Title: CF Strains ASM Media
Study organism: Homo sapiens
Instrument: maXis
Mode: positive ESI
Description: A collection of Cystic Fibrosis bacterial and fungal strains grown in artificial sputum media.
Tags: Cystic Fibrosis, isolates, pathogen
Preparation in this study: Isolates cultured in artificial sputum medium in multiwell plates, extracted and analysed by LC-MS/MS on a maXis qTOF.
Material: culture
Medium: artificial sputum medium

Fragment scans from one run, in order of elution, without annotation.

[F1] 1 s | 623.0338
mz, relative abundance
74.9564, 94
190.9754, 99
248.0012, 71
289.9423, 152
292.9188, 71
308.9381, 74
311.9437, 81
331.9567, 169
352.9504, 111
353.9549, 113
356.9617, 78
373.9619, 150
393.9732, 173
394.0491, 73
395.9683, 76
413.9781, 151
415.9722, 229
416.9717, 79
455.9850, 238
457.0004, 101
457.9853, 99
475.9952, 224
477.9897, 460
478.9740, 92
540.0073, 839
541.0134, 250
558.0181, 502
623.0318, 999

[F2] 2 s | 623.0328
mz, relative abundance
99.9988, 81
125.9945, 76
287.9488, 70
288.9298, 145
289.9456, 92
331.9548, 108
332.9414, 91
349.9689, 64
353.9572, 74
393.9703, 95
395.9670, 112
412.9912, 68
413.9783, 133
415.9729, 217
416.9636, 70
434.9778, 69
455.9912, 121
475.9935, 271
477.0135, 68
477.9943, 412
520.0084, 101
540.0081, 982
540.0939, 95
541.0064, 68
541.0876, 62
558.0162, 287
559.0241, 86
623.0332, 999

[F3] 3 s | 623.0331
mz, relative abundance
186.9654, 89
269.9398, 69
269.9940, 63
287.9471, 116
289.9455, 59
311.9518, 61
331.9597, 95
332.9487, 58
351.9629, 71
353.9525, 62
354.9462, 81
371.9633, 86
373.9698, 59
391.9732, 66
393.9719, 238
413.9823, 143
415.9691, 81
455.9955, 89
457.9875, 71
475.9893, 152
476.9782, 69
477.9900, 349
478.9929, 61
540.0065, 611
541.0089, 135
558.0206, 200
602.0202, 84
623.0322, 999

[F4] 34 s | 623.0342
mz, relative abundance
87.9961, 102
139.9008, 81
147.0072, 95
168.0040, 94
267.9405, 104
289.9481, 99
290.9336, 210
311.9469, 110
333.0026, 82
335.0016, 94
351.9670, 148
352.9452, 158
393.9717, 277
398.9812, 85
413.9761, 170
415.9726, 224
416.9603, 86
455.9883, 171
457.9808, 155
475.9945, 129
477.9929, 771
478.9892, 144
540.0071, 895
541.0095, 127
558.0192, 459
559.0170, 134
602.0281, 144
623.0339, 999

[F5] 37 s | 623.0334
mz, relative abundance
103.0088, 91
105.9857, 89
208.9686, 86
228.9776, 85
267.9423, 94
289.9424, 101
290.9307, 83
291.9394, 104
331.9563, 100
351.9644, 204
370.9621, 105
374.0237, 88
393.9754, 205
394.0318, 94
410.0793, 89
413.9788, 174
415.9742, 147
455.9889, 253
457.9838, 178
475.9951, 432
477.9879, 293
483.3094, 98
540.0078, 852
541.0100, 120
558.0223, 425
559.0264, 86
602.0153, 112
623.0347, 999

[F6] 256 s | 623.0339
mz, relative abundance
123.0802, 82
156.9205, 89
212.9137, 109
247.1951, 89
247.9395, 147
269.9347, 114
274.9441, 84
285.9471, 85
287.9473, 147
291.9448, 87
308.9540, 97
352.9357, 118
382.0863, 88
393.9749, 243
398.9612, 118
411.9831, 95
413.9811, 147
415.9783, 223
428.9209, 84
475.9914, 265
477.9912, 310
495.9997, 181
520.0128, 114
540.0065, 675
541.0277, 97
558.0211, 307
592.5219, 92
623.0321, 999

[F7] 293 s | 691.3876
mz, relative abundance
97.1020, 67
137.0145, 59
142.9480, 62
150.9743, 61
164.1410, 52
168.8114, 60
169.0547, 75
170.0508, 65
188.0665, 62
211.1306, 348
211.1654, 63
212.1363, 57
230.9355, 56
247.0546, 61
253.1469, 67
343.9895, 60
353.2346, 62
355.2475, 55
357.1891, 999
358.1955, 252
358.2512, 57
360.1914, 55
371.1846, 56
379.1984, 72
474.2009, 52
535.0932, 54
592.3672, 54
609.2056, 70

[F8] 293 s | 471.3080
mz, relative abundance
49.9977, 158
59.0037, 140
81.0706, 135
123.1202, 214
158.0556, 172
159.0920, 140
162.0754, 119
195.0100, 114
202.1070, 999
210.2305, 130
228.1196, 175
233.1945, 328
233.8750, 154
258.1719, 128
281.0473, 119
312.9431, 121
321.0085, 121
321.9958, 140
324.2171, 261
325.2213, 149
331.1919, 156
345.0779, 140
357.1984, 130
357.2548, 116
371.2189, 466
372.2197, 256
405.2234, 126
471.3030, 147

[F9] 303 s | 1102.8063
mz, relative abundance
154.1368, 85
250.1861, 85
253.1440, 82
376.9519, 85
377.9521, 82
378.9382, 118
383.8568, 122
482.9365, 106
500.9622, 147
529.8829, 95
538.9144, 158
540.9149, 346
541.9222, 234
542.6876, 100
542.9131, 611
543.9158, 322
559.2343, 106
560.8989, 395
561.0243, 110
561.9004, 219
561.9688, 82
562.8977, 999
563.8965, 332
564.8938, 419
565.9016, 143
565.9562, 114
580.9077, 116
603.9072, 82

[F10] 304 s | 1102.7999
mz, relative abundance
182.0927, 142
269.0771, 121
376.9606, 152
378.9608, 117
398.9691, 117
425.2502, 108
470.0598, 137
484.9804, 135
528.2634, 112
540.9159, 304
541.9161, 189
541.9940, 129
542.9143, 237
543.2767, 129
543.9112, 185
553.6066, 114
560.8992, 637
561.9001, 187
562.0056, 127
562.7504, 119
562.8978, 999
563.9010, 400
564.8967, 400
565.9007, 125
612.8660, 123
823.9287, 112
991.9708, 110
1008.6754, 110

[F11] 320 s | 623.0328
mz, relative abundance
105.0689, 108
187.9249, 117
229.0514, 88
289.9614, 108
291.9484, 110
329.9546, 115
331.0114, 92
331.9512, 95
351.9611, 98
377.6852, 92
383.1559, 93
392.2284, 93
405.1995, 102
413.9810, 133
415.9780, 211
416.9731, 97
439.1418, 92
455.9854, 328
457.9850, 93
475.9955, 280
477.9868, 236
540.0062, 724
541.0195, 120
558.0156, 346
563.0622, 105
566.3405, 100
602.0258, 148
623.0347, 999

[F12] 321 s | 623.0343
mz, relative abundance
103.9938, 121
110.0703, 119
151.0110, 130
168.0037, 124
185.9471, 190
208.9672, 150
243.9415, 135
310.1223, 119
311.0090, 157
313.8265, 121
327.9553, 113
332.9548, 110
351.9600, 205
352.9547, 142
353.9562, 170
370.1935, 115
393.9647, 413
394.9811, 121
415.9718, 192
458.0107, 111
459.2069, 126
475.9946, 164
477.9929, 468
540.0057, 999
541.0082, 150
558.0181, 453
559.0192, 132
623.0316, 866

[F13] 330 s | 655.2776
mz, relative abundance
185.1745, 201
244.1209, 146
256.1446, 132
261.1189, 103
279.1079, 120
318.8540, 103
321.0229, 122
341.9575, 108
362.8221, 170
365.0367, 105
370.9320, 115
372.1581, 137
402.1602, 139
413.2661, 110
432.8907, 132
434.1862, 149
435.2390, 125
442.9323, 122
451.9600, 113
513.9611, 139
527.8619, 151
528.3416, 105
545.4338, 117
558.9941, 108
567.0172, 125
579.0704, 108
609.0145, 110
655.2821, 999

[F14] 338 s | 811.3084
mz, relative abundance
158.1131, 51
169.0129, 48
184.0751, 46
203.1065, 44
213.1632, 48
320.2433, 51
333.9944, 50
389.2027, 45
409.1576, 86
409.9348, 55
425.0189, 48
425.1356, 999
426.1405, 160
427.1361, 181
428.0939, 51
447.2139, 47
466.7945, 52
475.9222, 45
482.2747, 56
583.9403, 61
604.1478, 52
606.7549, 55
655.3432, 51
682.9704, 56
715.2982, 46
727.0132, 52
730.8958, 55
795.4055, 49

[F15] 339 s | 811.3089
mz, relative abundance
146.0375, 108
164.0085, 106
184.0697, 78
202.1048, 83
274.8038, 81
278.1852, 95
284.1649, 81
338.1047, 83
340.1510, 106
349.2036, 121
354.8952, 86
387.3420, 91
392.0824, 108
393.1419, 83
394.9729, 91
397.1804, 75
410.1681, 120
425.1381, 999
425.1863, 197
425.4327, 95
426.1401, 475
427.0127, 111
427.1437, 173
428.1513, 116
515.1285, 83
632.0386, 98
662.8755, 103
774.1334, 88

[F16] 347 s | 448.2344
mz, relative abundance
46.0598, 109
64.0071, 113
105.0729, 377
112.0456, 103
115.0385, 122
118.0882, 150
121.0640, 109
133.0662, 999
134.0692, 243
142.0911, 95
149.0119, 130
151.0841, 109
204.0309, 107
207.0404, 95
212.0935, 146
232.1391, 144
235.1289, 93
269.1585, 107
279.1157, 161
283.1571, 93
294.9343, 107
297.2466, 93
308.9329, 105
354.2101, 101
356.2257, 103
377.0399, 113
393.1536, 101
446.3144, 95

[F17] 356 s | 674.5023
mz, relative abundance
137.0587, 85
195.1211, 93
243.2854, 73
257.1126, 75
275.0874, 71
323.9966, 68
333.9871, 85
334.9943, 69
336.9911, 76
337.2383, 76
341.2095, 485
342.2135, 274
343.2121, 98
344.2168, 80
357.2098, 157
358.0080, 86
358.2173, 69
359.2193, 999
360.2227, 274
360.2745, 72
364.2547, 72
383.2375, 80
404.2636, 77
412.1878, 78
454.8763, 77
575.5120, 73
582.3995, 75
583.1674, 78

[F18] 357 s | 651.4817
mz, relative abundance
86.0950, 24
149.0119, 29
176.9365, 22
189.1583, 26
277.8701, 25
294.9240, 25
319.2305, 49
323.3030, 36
323.8673, 23
331.1845, 24
335.2195, 132
335.3061, 34
336.2231, 34
337.1621, 23
337.2362, 999
338.2379, 229
339.2449, 63
340.2388, 24
341.1157, 25
397.2158, 23
425.1906, 30
443.2664, 23
473.1806, 23
481.7984, 25
527.1078, 24
608.3123, 25
649.2654, 23
649.3819, 24

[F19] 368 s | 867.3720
mz, relative abundance
104.1012, 89
140.0678, 95
164.9365, 117
247.9051, 95
257.0711, 111
289.2103, 145
306.7637, 97
326.2796, 91
345.2884, 89
351.2349, 89
416.2108, 161
437.1873, 218
453.1700, 999
454.1695, 236
455.1791, 171
456.1869, 93
461.2065, 127
505.0274, 111
527.3182, 85
551.4667, 87
565.9239, 85
605.5579, 97
643.0861, 95
698.8962, 107
711.0088, 119
756.0004, 103
771.0118, 129
867.3783, 215

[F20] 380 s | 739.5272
mz, relative abundance
89.1092, 118
120.9658, 92
156.1423, 98
251.1522, 116
264.2732, 91
277.9668, 92
308.2950, 270
309.3018, 98
323.3101, 107
324.2043, 141
325.3217, 999
326.3278, 368
327.3257, 109
327.8150, 96
348.1388, 91
386.7324, 98
410.1927, 102
420.8372, 100
435.2806, 98
438.1969, 107
474.8304, 98
535.0522, 92
544.3018, 121
554.2249, 123
618.3563, 100
644.0163, 158
645.0155, 109
737.5111, 91

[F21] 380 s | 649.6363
mz, relative abundance
109.1006, 40
152.1466, 52
184.0725, 46
204.7871, 44
234.9737, 42
237.2218, 51
253.1375, 50
264.0598, 43
308.2950, 296
308.3413, 45
308.3476, 65
309.3055, 97
323.3064, 45
325.3223, 999
326.0788, 40
326.3247, 287
327.3273, 65
333.2030, 40
335.2157, 42
337.1120, 53
347.3009, 42
356.2299, 50
388.2074, 41
415.0298, 57
424.2202, 40
437.1896, 53
483.4673, 45
515.1605, 45

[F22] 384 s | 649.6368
mz, relative abundance
149.0752, 37
162.0770, 47
178.1179, 27
222.1278, 28
264.2665, 27
279.2307, 31
290.0798, 30
295.1804, 39
297.2297, 38
308.2961, 216
309.3246, 33
313.2762, 43
314.3019, 30
315.2542, 28
325.3222, 364
326.3239, 117
327.3239, 39
333.2105, 48
335.2148, 44
336.2205, 31
337.1045, 327
337.2379, 999
337.3633, 28
337.6986, 34
337.8398, 29
338.1112, 75
338.2394, 213
359.2171, 29

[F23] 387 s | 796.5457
mz, relative abundance
83.0459, 239
188.9779, 174
207.1204, 274
252.1924, 252
252.7831, 209
272.1475, 300
275.0311, 195
290.8655, 243
313.3544, 226
318.0944, 243
337.2462, 265
347.3153, 165
371.2114, 174
422.1873, 217
432.2287, 209
451.1695, 278
470.8788, 222
602.9801, 169
659.5935, 169
661.3151, 187
702.4843, 209
726.9933, 174
731.6799, 226
734.7696, 191
753.1441, 209
760.2965, 282
794.3791, 213
796.5500, 999

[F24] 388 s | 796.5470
mz, relative abundance
117.0946, 370
200.1006, 387
216.1221, 353
247.0764, 236
299.1933, 292
325.3289, 252
336.1486, 241
337.2282, 286
347.1600, 331
372.1733, 426
377.1058, 281
413.2296, 269
425.3632, 348
437.1153, 236
462.2318, 286
515.0611, 258
517.3419, 236
537.4823, 258
605.2330, 252
623.5271, 286
655.5621, 236
659.6030, 264
677.3352, 320
726.4635, 252
739.0365, 342
748.9609, 241
750.9370, 309
796.5504, 999

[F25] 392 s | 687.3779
mz, relative abundance
157.0998, 104
184.0777, 214
211.1595, 133
225.0733, 110
282.2805, 253
317.1415, 165
320.7306, 110
323.1640, 169
335.1577, 224
337.2827, 122
351.3391, 173
353.1626, 287
354.1092, 161
354.1690, 106
354.2027, 114
359.2336, 130
360.2365, 106
373.3248, 137
409.1906, 999
409.2506, 106
410.1946, 444
410.8285, 108
448.0043, 112
455.3000, 120
513.0957, 114
549.2234, 120
595.3362, 114
685.4450, 106

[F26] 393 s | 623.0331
mz, relative abundance
149.9476, 121
221.9409, 216
245.9449, 119
267.9461, 135
270.9812, 119
291.9388, 130
292.9269, 185
323.1619, 139
331.9577, 176
333.9556, 131
349.7719, 128
351.9677, 225
393.9705, 315
395.9713, 173
413.9858, 135
415.9855, 175
455.9802, 196
457.9928, 130
476.0000, 146
477.9921, 295
478.9862, 221
494.0003, 171
535.0833, 115
540.0092, 776
541.0061, 250
558.0122, 369
621.4152, 146
623.0344, 999

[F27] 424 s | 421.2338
mz, relative abundance
109.0818, 141
109.1005, 112
115.1260, 136
141.0911, 145
142.0960, 134
146.9840, 420
147.9849, 123
149.1261, 114
169.0853, 121
180.1505, 141
185.0257, 134
201.9805, 117
203.0441, 213
221.0570, 713
228.0355, 114
246.9920, 121
247.0683, 209
259.0190, 134
277.1227, 114
293.9317, 143
299.9948, 158
308.0183, 119
319.0100, 117
321.1453, 999
322.0941, 117
322.1460, 218
414.3010, 134
421.2325, 770

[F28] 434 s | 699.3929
mz, relative abundance
80.9723, 87
86.0986, 90
98.9861, 113
114.9194, 90
153.1273, 78
170.0536, 75
171.0843, 73
184.0738, 552
197.1551, 75
264.2668, 79
299.8575, 87
315.1067, 469
333.1380, 74
339.1844, 79
399.1365, 78
399.1906, 89
407.2800, 269
408.2848, 132
426.3235, 74
463.3869, 82
504.2410, 94
537.5013, 78
553.2567, 93
553.3335, 203
554.3438, 89
589.3237, 83
663.3372, 79
699.3974, 999

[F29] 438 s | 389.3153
mz, relative abundance
119.0840, 69
129.0389, 96
149.0262, 186
162.1022, 48
162.9486, 54
171.0294, 58
173.0945, 65
180.0571, 48
185.1013, 67
193.0191, 77
197.1086, 60
204.2440, 80
206.1119, 72
207.0290, 61
208.0399, 54
225.0447, 169
226.0454, 59
227.0309, 58
281.0471, 127
283.0293, 45
294.1396, 53
299.0639, 75
324.1180, 60
324.1931, 61
332.9923, 53
371.3031, 69
387.2481, 51
389.3151, 999

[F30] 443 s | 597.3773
mz, relative abundance
87.0439, 30
110.9752, 32
145.1069, 31
146.9783, 33
153.1275, 32
153.1475, 29
173.0920, 31
188.9897, 35
189.0874, 27
193.1352, 31
209.1223, 32
213.1139, 26
223.0649, 25
242.2837, 25
251.2465, 31
277.2213, 29
279.2240, 42
281.1406, 30
290.2152, 30
298.2484, 27
299.2792, 28
301.1431, 238
302.1441, 36
318.8894, 30
319.2259, 999
320.2283, 220
591.3129, 26
595.3782, 138

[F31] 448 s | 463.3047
mz, relative abundance
102.0970, 120
111.0422, 105
133.9718, 178
140.0679, 107
156.0752, 113
164.9417, 137
166.0618, 128
171.0626, 184
183.1352, 135
184.0267, 101
196.1221, 120
199.1177, 126
207.0321, 109
215.1006, 94
229.0785, 103
238.1198, 165
245.1089, 96
264.2666, 126
317.1242, 103
320.2292, 141
334.2453, 94
336.3368, 109
348.3390, 143
377.1929, 128
422.0532, 107
431.3247, 124
461.2581, 143
463.3018, 999

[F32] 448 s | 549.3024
mz, relative abundance
104.9919, 175
105.0323, 81
121.0620, 88
133.0898, 82
140.0844, 106
149.0226, 88
156.0752, 100
181.0857, 94
218.1140, 105
225.1541, 100
233.1141, 190
249.1118, 81
250.1765, 93
266.2934, 106
277.1487, 81
292.2066, 84
315.1979, 82
328.1965, 81
332.1952, 82
361.3167, 82
379.1732, 999
379.2554, 78
380.1761, 128
381.1740, 137
389.2539, 84
391.9726, 80
414.3013, 82
549.2949, 82

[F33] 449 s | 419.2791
mz, relative abundance
86.1007, 130
112.0479, 136
127.0484, 94
148.0479, 111
159.1021, 120
184.0779, 134
188.0802, 126
202.1170, 99
210.9431, 105
230.8873, 109
236.0965, 97
257.9006, 107
263.1143, 130
266.2804, 107
290.0021, 149
293.1380, 113
316.2398, 120
319.2294, 124
325.1677, 111
332.9818, 115
334.9799, 118
335.1873, 130
336.3291, 113
356.3313, 124
400.3524, 99
408.3267, 99
417.2643, 136
419.2805, 999

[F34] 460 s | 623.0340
mz, relative abundance
99.0806, 336
131.0884, 254
211.1019, 246
237.1054, 277
309.9936, 242
323.2545, 503
328.1964, 242
331.9521, 250
333.0107, 261
350.3117, 261
352.0513, 242
415.9729, 457
455.9884, 258
457.9803, 347
475.9926, 293
477.9882, 757
478.3382, 254
497.7545, 258
540.0086, 999
541.0136, 285
547.0318, 250
558.0166, 706
559.0259, 421
559.4547, 242
602.0247, 304
619.4437, 433
620.4435, 285
623.0323, 945

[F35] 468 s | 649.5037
mz, relative abundance
96.0238, 64
118.0841, 59
178.1235, 65
184.0768, 114
197.1759, 62
229.0486, 78
235.0989, 64
259.1313, 69
265.1150, 67
281.7245, 77
288.1637, 79
291.1442, 60
309.3215, 77
312.2055, 83
313.3269, 86
319.2280, 122
321.2420, 999
321.2994, 78
321.3276, 66
322.2462, 275
344.2665, 67
351.2524, 208
351.2896, 79
408.2627, 72
588.3447, 71
591.3330, 60
631.6400, 64
647.4633, 77

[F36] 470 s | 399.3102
mz, relative abundance
110.1037, 103
125.1198, 117
129.0706, 133
131.1134, 105
145.1046, 86
148.0721, 66
158.9993, 74
184.0725, 113
184.0941, 90
186.1387, 72
187.9575, 100
189.1312, 131
247.2484, 64
250.2519, 80
264.2633, 109
266.0112, 127
283.2511, 119
290.8693, 70
298.2726, 96
310.0943, 92
310.3044, 125
326.3193, 74
343.2206, 64
368.2072, 92
382.3352, 94
397.2510, 103
397.3471, 84
399.3117, 999

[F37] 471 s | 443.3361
mz, relative abundance
82.0707, 96
85.0672, 88
99.0648, 122
109.1027, 97
115.0579, 101
121.0685, 120
162.9843, 99
181.1242, 164
185.1393, 99
208.1375, 96
209.1425, 102
225.1004, 94
236.1606, 122
237.1077, 104
256.0269, 84
271.2075, 84
283.2651, 117
289.1732, 86
300.3015, 81
311.2926, 81
316.8835, 84
323.6889, 78
340.3229, 298
347.9124, 83
386.3766, 96
417.4754, 83
441.2437, 79
443.3368, 999

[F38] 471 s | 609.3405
mz, relative abundance
89.0603, 134
131.1203, 248
151.0818, 156
153.0453, 136
183.1782, 132
184.0772, 125
221.1364, 134
227.1030, 127
239.2468, 118
258.2774, 125
290.2018, 114
311.2559, 130
320.2362, 116
341.2851, 110
342.2516, 161
343.2258, 150
349.2634, 130
364.2813, 134
379.1679, 206
409.1706, 127
425.2895, 141
425.3920, 121
449.3226, 110
467.3875, 248
493.3781, 118
497.3556, 179
580.4248, 112
609.3417, 999

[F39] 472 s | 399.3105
mz, relative abundance
81.0707, 145
83.0696, 131
91.0543, 138
105.0771, 152
112.0942, 115
121.1013, 108
137.0576, 90
143.0836, 88
145.0161, 104
147.0459, 102
150.9671, 90
151.1088, 136
159.1196, 136
181.0804, 108
184.0726, 90
184.9988, 120
223.1126, 97
229.1207, 136
264.2745, 127
282.1950, 127
296.2950, 97
310.0769, 90
313.1649, 99
319.1914, 92
334.1909, 118
363.3108, 83
381.7914, 150
399.3107, 999

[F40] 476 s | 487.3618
mz, relative abundance
86.0970, 87
93.0684, 102
95.0871, 88
112.1152, 102
117.0430, 98
128.0721, 87
132.1019, 104
133.0828, 104
137.0959, 96
150.0841, 99
174.1109, 88
203.0895, 110
209.0476, 87
230.1417, 102
236.1361, 93
237.9909, 88
239.1023, 132
240.2686, 82
241.1260, 81
278.1323, 84
297.1921, 88
320.2860, 87
347.2305, 82
376.1723, 110
397.3193, 110
428.3490, 92
469.2588, 81
487.3639, 999

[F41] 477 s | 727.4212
mz, relative abundance
131.0040, 99
136.1153, 95
146.0037, 88
179.1406, 86
184.0750, 294
218.1812, 97
239.1644, 152
291.3041, 108
315.1107, 164
319.1482, 89
323.1951, 92
351.2010, 126
352.2635, 105
375.2946, 141
376.2507, 268
377.2684, 999
401.2737, 132
435.3041, 246
436.3214, 111
531.2790, 99
581.3625, 293
582.3844, 88
589.5237, 121
667.4687, 92
685.4287, 102
687.5124, 88
725.3753, 136
727.4241, 817

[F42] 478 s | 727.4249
mz, relative abundance
86.1043, 100
101.0591, 89
109.1005, 111
184.0736, 190
200.1680, 85
203.1064, 89
205.2224, 111
261.9834, 126
294.9549, 84
348.2830, 122
349.2036, 87
353.1896, 103
375.2956, 122
376.2445, 447
377.2658, 262
397.2398, 96
401.2751, 90
413.3506, 89
431.2811, 128
435.3079, 307
436.3077, 139
487.2024, 90
508.3115, 95
680.3595, 85
685.4279, 107
713.2471, 96
725.3776, 144
727.4213, 999

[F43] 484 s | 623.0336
mz, relative abundance
115.0856, 210
125.9952, 207
184.0806, 223
260.1698, 203
263.2399, 203
264.2678, 476
271.3188, 203
272.0954, 233
309.9788, 240
329.9537, 220
331.9523, 260
333.2987, 237
351.9632, 237
373.9703, 526
393.9707, 476
415.9771, 250
439.4167, 230
455.9890, 320
456.9094, 253
475.8573, 240
476.0032, 333
477.0098, 210
477.9895, 726
540.0027, 856
558.0109, 413
609.5493, 233
621.4182, 260
623.0278, 999

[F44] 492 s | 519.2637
mz, relative abundance
147.1183, 33
153.0724, 30
174.0926, 44
190.9674, 36
203.1917, 43
209.1225, 30
219.1046, 37
251.0525, 62
252.0575, 32
289.2275, 36
307.1133, 79
308.1107, 36
327.3905, 32
328.1426, 34
355.2815, 42
363.1751, 56
364.1734, 53
365.1753, 32
391.7642, 40
396.3613, 42
403.2765, 36
419.2228, 38
435.2350, 36
448.2743, 33
463.1900, 32
476.3088, 34
478.3325, 33
519.2628, 999

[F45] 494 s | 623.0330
mz, relative abundance
85.0543, 200
139.1143, 188
154.0231, 176
168.0091, 176
213.9621, 191
225.0675, 200
230.0693, 179
245.9373, 182
282.2816, 245
289.9342, 257
295.2009, 176
326.1432, 227
349.9858, 176
393.2580, 224
393.9685, 251
394.1912, 176
411.9778, 206
413.9725, 206
415.9739, 301
453.2750, 289
455.9960, 254
475.9934, 340
476.9896, 364
477.9865, 695
540.0073, 999
558.0142, 361
571.1662, 182
623.0305, 856

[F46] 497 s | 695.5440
mz, relative abundance
79.0535, 75
83.0839, 73
96.0920, 80
109.0983, 63
239.2353, 100
244.1664, 66
250.0723, 63
256.2683, 69
259.1755, 71
309.1844, 73
344.2066, 65
353.2649, 437
354.2721, 92
356.2744, 98
365.2688, 999
365.9216, 76
366.2710, 275
385.0954, 65
408.2738, 88
425.2151, 63
440.3208, 90
472.2859, 65
508.4322, 65
551.4998, 362
552.5080, 384
572.9152, 65
581.2575, 98
693.3935, 85

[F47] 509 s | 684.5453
mz, relative abundance
85.0489, 46
95.0872, 51
158.0983, 47
170.0925, 44
207.1809, 44
264.0891, 64
268.9341, 51
304.7168, 50
307.0207, 53
311.1596, 49
329.0219, 52
338.2076, 52
350.1483, 40
353.2691, 999
354.2713, 314
355.2839, 80
362.2054, 58
378.1889, 46
491.3803, 46
509.2628, 46
539.3726, 42
552.4014, 52
554.4590, 50
608.3948, 50
674.4728, 47
680.4244, 185
681.4243, 929
682.4252, 114

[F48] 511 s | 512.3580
mz, relative abundance
99.0440, 202
109.0324, 146
110.0055, 140
126.9228, 134
127.0366, 573
144.0674, 391
168.0709, 128
182.0813, 255
199.0950, 132
200.1294, 999
201.1315, 309
210.0775, 150
238.1455, 881
239.1491, 255
266.1372, 542
267.1431, 165
283.2642, 255
284.1500, 237
294.2001, 239
308.1508, 325
326.1625, 330
327.1613, 132
340.2131, 183
341.2187, 183
382.2261, 163
438.2876, 177
439.2991, 260
510.3415, 208

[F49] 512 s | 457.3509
mz, relative abundance
109.1089, 69
130.0640, 66
135.1155, 98
144.1006, 63
151.0745, 85
160.9932, 94
162.0290, 110
169.0854, 75
180.1053, 78
185.0177, 85
191.0415, 72
193.1243, 70
206.1520, 81
246.1619, 85
265.1722, 81
268.2205, 84
279.1411, 84
285.2486, 76
313.2844, 97
317.8432, 78
329.1984, 107
343.2711, 69
351.2463, 79
378.3137, 134
438.3253, 79
454.3806, 66
455.3622, 76
457.3524, 999

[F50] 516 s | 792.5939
mz, relative abundance
53.0641, 39
96.0900, 47
127.1268, 51
184.0757, 532
185.0801, 106
267.2610, 50
321.2141, 43
341.3234, 42
358.7971, 41
379.2832, 47
380.2917, 43
381.3798, 42
436.3050, 999
437.1929, 128
437.2452, 94
437.3040, 225
438.3092, 58
495.4108, 46
496.4119, 49
605.5541, 65
618.5193, 54
635.5157, 56
651.5348, 80
653.5512, 51
675.3246, 54
781.5465, 47
788.5374, 74
788.6276, 40

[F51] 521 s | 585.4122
mz, relative abundance
110.1081, 198
131.0887, 140
145.9538, 129
165.0569, 138
207.1372, 177
210.0869, 165
223.0980, 138
234.1512, 570
235.1520, 142
239.0628, 135
241.1265, 188
242.1040, 193
260.1437, 154
262.1458, 388
264.2711, 296
278.1358, 135
279.3476, 152
280.1562, 999
281.1585, 326
283.1346, 145
298.2731, 138
354.2336, 296
397.3758, 480
398.3719, 223
410.7330, 152
421.2599, 177
464.3422, 145
540.9963, 142
